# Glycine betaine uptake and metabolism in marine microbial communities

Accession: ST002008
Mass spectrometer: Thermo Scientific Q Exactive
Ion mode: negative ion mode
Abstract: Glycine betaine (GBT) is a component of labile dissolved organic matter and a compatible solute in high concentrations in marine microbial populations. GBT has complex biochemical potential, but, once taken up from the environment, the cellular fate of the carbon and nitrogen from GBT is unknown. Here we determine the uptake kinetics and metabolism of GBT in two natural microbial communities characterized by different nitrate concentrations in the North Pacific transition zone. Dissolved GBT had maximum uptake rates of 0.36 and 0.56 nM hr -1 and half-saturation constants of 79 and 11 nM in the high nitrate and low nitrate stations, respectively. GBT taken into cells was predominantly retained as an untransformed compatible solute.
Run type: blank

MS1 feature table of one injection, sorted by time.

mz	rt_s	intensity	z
89.023	1274	1.3e5	-
60.975	1275	1.7e5	-
128.034	1275	1.3e5	-
100.985	1276	4.7e5	-
96.969	1276	2.5e5	-
214.080	1276	2.1e5	-
174.067	1276	2.0e5	-
108.056	1276	1.4e5	-
73.028	1277	2.2e5	-
67.029	1277	2.1e5	-
133.059	1277	1.4e5	-
80.011	1278	1.9e5	-
228.089	1278	1.8e5	-
222.915	1278	1.4e5	-
146.055	1278	1.4e5	-
225.089	1278	1.2e5	-
98.966	1278	1.1e5	-
61.002	1279	5.7e5	-
227.942	1282	2.2e5	-
171.138	1282	1.7e5	-
123.901	1282	1.2e5	-
161.083	1282	1.2e5	-
256.911	1283	2.0e5	-
304.921	1285	1.3e5	-
171.067	1286	6.4e5	-
186.078	1286	5.4e5	-
133.051	1286	5.3e5	-
144.056	1286	3.2e5	-
172.062	1286	3.1e5	-
191.093	1286	1.9e5	-
188.954	1286	1.9e5	-
188.057	1286	1.9e5	-
184.062	1286	1.8e5	-
110.043	1286	1.7e5	-
200.094	1286	1.4e5	-
142.040	1287	1.6e5	-
88.039	1287	1.4e5	-
200.057	1287	9.4e4	-
134.071	1288	1.4e5	-
94.979	1289	7.1e5	-
60.957	1290	2.7e5	-
227.941	1290	2.0e5	-
280.906	1290	1.7e5	-
89.013	1292	3.1e5	-
106.016	1294	2.6e5	-
97.003	1295	7.3e5	-
143.045	1295	2.7e5	-
84.019	1295	2.5e5	-
167.057	1295	1.7e5	-
135.055	1295	1.6e5	-
237.063	1295	1.3e5	-
85.040	1295	1.1e5	-
133.015	1295	1.1e5	-
